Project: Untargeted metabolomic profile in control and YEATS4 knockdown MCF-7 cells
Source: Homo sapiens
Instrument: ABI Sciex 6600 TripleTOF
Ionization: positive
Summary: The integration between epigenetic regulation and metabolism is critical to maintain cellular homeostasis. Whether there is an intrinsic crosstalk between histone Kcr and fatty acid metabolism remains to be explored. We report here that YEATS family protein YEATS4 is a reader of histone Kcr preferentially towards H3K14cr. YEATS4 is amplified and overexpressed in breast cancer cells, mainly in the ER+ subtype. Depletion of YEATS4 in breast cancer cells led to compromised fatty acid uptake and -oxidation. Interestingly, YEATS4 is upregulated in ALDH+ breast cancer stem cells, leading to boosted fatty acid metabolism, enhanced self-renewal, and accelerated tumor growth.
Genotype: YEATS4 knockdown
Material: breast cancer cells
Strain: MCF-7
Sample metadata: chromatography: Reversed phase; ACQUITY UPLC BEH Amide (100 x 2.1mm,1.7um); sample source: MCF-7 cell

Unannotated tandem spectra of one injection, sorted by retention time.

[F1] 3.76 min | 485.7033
41.985:33 49.004:33 99.093:33 112.056:100 145.017:33 242.081:33 243.095:33 301.143:33 312.934:67 331.281:29 332.318:29 333.839:29 335.814:29 336.319:29 337.343:29 340.074:29 340.951:29 353.978:33 354.957:67 356.964:33 358.341:29 365.286:29 365.974:33 367.042:29 368.022:29 370.285:33 371.747:29 372.002:29 372.444:29 372.965:33 384.966:100 402.971:33 426.016:33 429.021:33 455.799:33 467.138:33

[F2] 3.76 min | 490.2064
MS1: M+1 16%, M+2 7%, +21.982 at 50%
44.926:5 58.044:5 69.050:5 71.046:5 104.053:5 112.053:100 113.062:24 114.058:15 186.101:5 195.109:5 200.143:5 216.098:5 239.952:10 243.044:5 244.104:15 245.104:15 246.104:15 247.077:5 279.143:5 304.982:5 305.842:5 325.987:5 339.970:10 354.094:5 357.990:5 366.964:5 369.990:5 376.327:4 380.107:5 384.955:5 388.958:5 417.152:5 427.994:5 430.022:10 465.563:5 480.238:5

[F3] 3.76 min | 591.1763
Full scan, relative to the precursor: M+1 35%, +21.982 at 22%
112.053:100 113.058:3 196.035:3 244.110:7 260.106:3 266.328:3 295.918:3 342.952:3 348.077:7 414.761:3 417.120:3 417.229:3 417.677:3 417.801:3 419.293:7 433.937:3 451.005:3 456.723:3 458.425:3 459.024:3 460.422:3 461.813:3 464.878:3 466.962:3 467.083:3 467.983:3 468.944:3 470.955:3 471.956:3 473.869:3 477.390:3 477.928:3 501.006:3 501.516:3 530.947:3 561.120:3

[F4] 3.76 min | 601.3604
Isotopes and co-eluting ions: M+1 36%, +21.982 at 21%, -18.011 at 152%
109.106:3 123.123:5 155.011:8 267.278:5 300.198:3 317.089:5 335.091:3 339.297:3 340.305:6 341.314:100 342.322:5 421.289:8 422.276:3 429.335:3 481.005:3 565.330:6 583.334:3

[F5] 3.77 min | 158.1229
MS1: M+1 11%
41.042:8 44.050:4 55.062:4 56.055:4 56.965:4 57.073:4 57.935:8 58.066:21 58.999:4 62.008:4 64.936:4 66.001:4 67.056:8 70.066:8 71.075:13 72.084:4 74.063:4 79.003:4 81.981:4 83.001:4 84.090:4 85.066:8 85.945:4 86.097:13 98.100:25 98.978:13 102.057:42 112.115:17 113.043:4 119.990:4 122.898:4 126.036:4 128.864:4 131.067:4 142.091:4 158.122:100

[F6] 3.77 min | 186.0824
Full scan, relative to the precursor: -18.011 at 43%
43.022:25 45.961:21 55.054:25 56.052:25 58.982:25 60.000:21 61.912:21 81.075:25 84.996:100 98.065:50 102.083:25 102.972:50 103.977:25 111.005:25 113.005:75 118.003:25 120.153:25 120.983:25 122.102:21 122.852:21 124.113:21 125.091:21 126.020:21 132.047:21 134.946:21 137.162:21 140.067:25 141.045:25 142.034:21 144.067:50 145.183:21 147.033:25 149.047:21 150.044:21 158.136:50 169.042:25

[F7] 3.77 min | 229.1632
41.044:5 44.054:5 56.969:5 59.060:5 69.068:11 70.067:67 74.941:5 86.097:63 88.902:5 98.061:5 100.996:5 101.999:11 102.932:11 105.942:5 109.071:5 116.072:100 119.894:5 126.968:5 128.931:5 138.960:16 146.919:16 147.157:5 148.006:5 150.130:5 150.972:5 152.112:5 152.825:5 153.044:5 153.185:5 156.965:5 158.019:5 160.022:5 160.807:5 161.128:5 183.100:16 192.796:5

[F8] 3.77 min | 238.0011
46.068:33 56.050:33 56.964:33 59.050:67 61.013:33 74.937:67 84.017:33 86.097:100 87.050:100 97.852:33 97.990:33 98.978:33 102.098:33 105.040:33 108.047:33 111.955:67 116.075:33 117.080:33 121.088:33 125.073:33 126.054:100 126.908:33 133.070:67 138.023:67 142.970:33 147.937:33 152.127:33 156.038:29 156.947:33 158.182:29 158.821:29 160.971:33 169.077:33 174.098:33 179.122:33 194.070:33

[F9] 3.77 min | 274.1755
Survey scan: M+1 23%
43.020:20 52.013:20 60.086:40 63.957:20 71.048:60 72.083:20 83.060:20 85.034:100 88.055:20 89.064:20 96.039:20 98.974:20 103.011:20 104.965:20 110.977:20 113.016:20 115.060:20 120.054:20 123.082:20 126.056:20 131.075:20 137.157:20 138.006:20 144.115:20 159.097:20 162.120:20 172.952:40 177.190:17 178.159:17 188.855:17 190.124:17 191.203:17 193.167:17 201.980:20 222.116:20 252.744:20

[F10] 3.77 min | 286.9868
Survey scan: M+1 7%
57.036:6 59.058:6 71.051:6 85.035:11 98.980:6 112.925:11 121.102:6 136.061:6 146.919:6 154.938:100 166.947:6 172.951:22 174.110:5 174.802:5 176.155:5 177.969:5 180.950:5 182.963:6 183.121:6 184.111:6 185.841:5 186.940:5 189.056:5 194.986:5 195.192:5 196.947:83 198.960:47 199.970:5 200.794:5 206.112:5 209.038:5 214.961:91 224.123:6 226.960:11 232.970:6 280.125:6

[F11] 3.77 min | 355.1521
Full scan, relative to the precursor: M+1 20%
112.053:100 154.943:3 196.947:3 198.966:3 210.987:5 214.968:3

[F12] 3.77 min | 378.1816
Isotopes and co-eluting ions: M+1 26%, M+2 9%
112.054:80 120.084:100 135.086:40 179.117:40 181.957:20 201.232:20 216.973:20 218.961:20 229.099:20 237.999:20 244.020:17 244.987:17 245.108:17 246.913:17 249.140:20 254.064:20 255.983:20 256.976:20 260.198:17 261.874:17 262.798:17 264.965:17 265.214:17 265.729:20 266.089:40 266.904:17 267.099:17 267.866:17 269.172:17 270.086:17 271.877:17 281.168:20 286.981:20 294.180:20 318.161:20 356.274:20

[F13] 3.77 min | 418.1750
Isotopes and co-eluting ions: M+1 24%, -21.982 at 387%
72.079:9 112.056:9 123.087:9 137.058:9 142.057:9 151.067:19 167.189:9 170.050:38 170.962:9 171.151:9 174.130:19 175.047:9 184.953:19 215.182:9 226.970:28 237.994:9 239.153:9 244.978:19 251.018:9 256.973:28 261.054:19 270.195:9 271.108:19 289.135:9 299.110:19 317.004:100 317.119:91 320.398:9 344.103:9 356.165:28 364.206:9 369.077:9 370.125:9 388.163:19 400.180:19 418.177:58

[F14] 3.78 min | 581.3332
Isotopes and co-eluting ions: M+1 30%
57.938:4 69.071:4 76.952:4 81.073:4 97.100:4 98.984:4 109.103:4 112.053:4 121.105:4 123.110:4 135.117:9 136.063:4 137.139:4 149.140:4 155.016:100 193.167:4 223.850:4 225.020:4 243.038:4 247.254:9 265.262:49 299.066:4 317.074:22 338.262:4 339.302:81 377.082:4 409.318:4 411.208:4 412.657:4 418.177:4 419.278:4 427.322:17 431.002:4 449.037:4 461.001:4 563.339:9

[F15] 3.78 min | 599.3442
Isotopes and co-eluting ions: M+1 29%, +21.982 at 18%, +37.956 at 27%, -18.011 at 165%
81.008:4 83.092:4 95.086:4 121.102:4 123.126:6 135.124:4 155.015:16 265.267:12 266.273:6 317.074:9 335.083:9 339.299:100 340.307:7 409.304:6 419.289:6 427.328:6 428.328:4 479.056:4 563.323:6 581.336:4

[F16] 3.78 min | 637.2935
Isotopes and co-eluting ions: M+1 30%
136.081:3 155.009:3 161.032:3 176.137:3 203.143:7 227.169:3 272.169:3 278.207:3 304.143:7 316.224:3 322.164:10 325.168:7 335.088:3 339.302:29 340.149:3 340.302:3 343.170:3 373.013:3 394.125:3 407.233:3 417.232:3 419.258:3 427.322:3 435.246:17 457.210:25 472.969:3 477.286:3 485.277:3 519.035:3 520.327:7 530.338:3 548.337:14 576.997:7 581.333:3 599.358:3 637.291:100

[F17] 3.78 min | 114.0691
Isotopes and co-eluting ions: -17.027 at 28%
41.043:86 42.984:86 44.053:100 45.075:86 46.028:86 52.011:86 55.019:86 55.945:86 59.006:86 62.094:86 64.061:86 65.044:86 68.049:86 69.072:100 70.038:100 71.086:86 74.015:86 76.970:86 77.887:86 78.040:86 78.982:86 79.910:86 86.020:86 89.011:86 89.962:86 95.039:86 96.043:86 97.032:86 99.048:86 103.099:86 105.134:86 105.886:86 110.993:86

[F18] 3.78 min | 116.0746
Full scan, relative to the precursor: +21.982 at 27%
40.985:29 42.033:29 43.020:33 44.012:29 50.073:29 51.019:29 55.030:29 55.937:33 56.049:33 57.956:29 58.901:29 60.072:29 61.978:29 62.085:29 65.064:29 65.968:29 68.049:33 70.069:100 74.935:100 79.969:29 80.909:29 81.938:29 85.968:29 86.896:29 88.872:29 89.914:29 92.888:29 94.051:29 98.964:29 100.100:29 101.995:29 102.925:29 105.931:29 109.003:29

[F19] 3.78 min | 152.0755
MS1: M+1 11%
40.954:3 43.030:3 47.928:3 49.008:3 55.029:3 58.949:3 59.980:3 61.026:3 62.014:3 64.030:3 66.037:3 69.995:3 72.021:3 73.077:3 76.092:3 77.041:8 78.031:4 79.047:4 80.053:3 81.051:4 82.045:4 83.941:3 84.066:3 84.938:3 92.053:8 93.012:3 105.049:4 106.071:11 107.075:100 108.087:4 109.056:4 110.040:8 124.107:4 134.067:8 135.031:37 152.077:15

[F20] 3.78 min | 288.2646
43.053:6 54.989:6 56.964:17 67.032:6 83.100:6 95.026:17 98.976:17 100.994:11 112.053:100 112.928:11 128.994:17 133.104:6 140.967:6 147.965:6 154.938:6 156.951:6 180.111:6 185.025:11 187.036:6 194.993:6 196.941:6 198.968:5 199.952:5 200.885:5 201.101:5 202.826:5 207.126:5 207.885:5 208.070:5 209.916:6 210.997:5 213.883:5 214.961:17 215.966:6 251.992:6 252.246:6

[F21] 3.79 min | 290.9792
49.941:11 70.974:11 72.091:11 75.013:11 81.046:13 85.018:13 88.957:13 98.061:13 98.978:13 112.047:25 128.989:25 159.037:100 176.943:25 181.019:13 194.825:13 196.943:13 197.180:11 200.947:13 202.960:13 205.175:11 206.891:11 207.126:11 209.137:11 212.269:11 213.862:11 214.879:11 216.857:11 216.981:11 217.155:11 217.986:11 218.140:11 218.952:38 228.232:13 243.044:13 244.014:13 252.226:13

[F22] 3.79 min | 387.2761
72.083:67 98.002:33 98.981:67 136.065:67 136.178:33 141.067:33 143.108:33 164.928:67 171.115:67 174.999:33 199.152:33 204.085:67 214.027:33 214.968:33 237.150:33 238.129:33 241.223:29 242.002:29 242.992:29 244.888:29 254.966:33 255.758:29 255.961:29 256.973:100 258.058:29 259.865:29 261.067:29 262.190:29 266.892:29 267.117:29 274.855:33 278.974:33 279.963:29 296.970:67 308.976:33 363.689:33

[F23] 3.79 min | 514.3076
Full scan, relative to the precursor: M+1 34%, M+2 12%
72.088:50 112.057:50 115.892:25 155.086:50 213.166:25 268.175:100 270.951:25 282.274:25 310.796:25 322.041:25 325.198:21 326.182:21 326.693:21 328.109:21 328.899:21 330.116:21 331.284:21 331.411:25 331.954:21 332.825:21 339.242:50 347.707:21 357.096:21 357.742:21 358.750:21 366.221:25 367.257:50 368.829:21 368.991:21 369.134:21 370.269:21 373.238:21 391.929:25 409.969:25 413.017:25 514.304:75

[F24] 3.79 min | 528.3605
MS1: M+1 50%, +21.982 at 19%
81.087:29 112.053:67 125.966:33 146.820:33 154.994:33 183.151:100 187.115:67 210.825:33 211.146:67 247.148:33 253.234:33 268.177:67 298.165:33 310.217:67 318.211:33 324.208:33 324.712:33 343.321:33 378.002:33 379.252:33 387.842:29 392.185:29 393.361:29 393.907:29 395.001:29 395.149:29 395.977:33 396.385:29 397.256:29 398.164:29 404.069:29 404.872:29 467.940:33 468.950:33 470.491:33 514.304:33

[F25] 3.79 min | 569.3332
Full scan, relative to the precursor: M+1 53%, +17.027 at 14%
155.013:100 170.791:50 239.793:50 253.252:50 266.094:50 317.059:50 327.308:100 357.213:50 384.337:50 399.767:43 400.745:43 404.306:50 404.971:43 406.338:43 407.276:43 408.309:43 411.293:43 412.292:43 414.483:43 414.804:43 415.325:50 417.283:43 418.329:43 419.885:43 423.071:43 423.941:43 431.472:43 431.916:43 433.714:43 433.942:43 440.259:50 448.983:50 461.022:50 478.970:50 502.542:50 528.362:50

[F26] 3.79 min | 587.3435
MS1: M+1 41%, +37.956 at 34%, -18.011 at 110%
103.940:13 112.056:13 155.015:26 235.238:13 283.241:13 327.305:100 397.273:13 419.831:13 427.807:11 428.159:11 429.320:11 429.658:11 430.249:13 433.485:11 434.668:11 436.537:11 438.156:11 438.945:11 439.808:11 440.292:11 441.903:11 444.744:11 445.319:11 445.776:11 446.696:11 459.936:13 466.973:39 467.949:13 487.896:13 496.921:13 516.282:13 526.984:13 540.931:13 551.299:13 569.379:13 587.339:13

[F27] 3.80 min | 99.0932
41.021:5 42.036:5 43.019:4 52.083:4 53.014:4 54.039:5 54.986:83 55.962:5 56.968:52 59.053:4 62.044:4 65.893:4 66.933:4 67.046:4 69.038:5 71.061:4 71.954:100 80.974:10 82.066:25 84.065:4 92.129:4 96.122:4 99.093:20

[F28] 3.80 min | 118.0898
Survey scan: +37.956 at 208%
42.036:7 43.027:3 44.038:4 44.980:3 46.980:3 54.985:7 55.958:3 56.966:4 58.066:100 58.899:3 59.077:15 61.923:3 62.938:3 65.002:3 69.091:3 70.921:3 71.061:3 71.954:7 72.084:11 80.041:3 81.047:4 81.966:3 83.892:3 87.053:3 90.022:3 90.932:3 91.057:11 92.098:4 94.871:3 95.115:3 95.987:3 98.980:7 99.096:4 101.861:3 102.023:3 103.010:3

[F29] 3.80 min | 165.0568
83.000:100 101.013:17 111.006:57 124.029:6

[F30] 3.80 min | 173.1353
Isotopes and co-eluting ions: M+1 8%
41.039:14 42.035:25 44.052:9 45.034:4 55.055:2 59.062:25 69.071:54 73.068:4 83.001:6 86.098:100 97.065:2 99.057:2 101.009:3 111.008:4 118.067:3 127.128:10
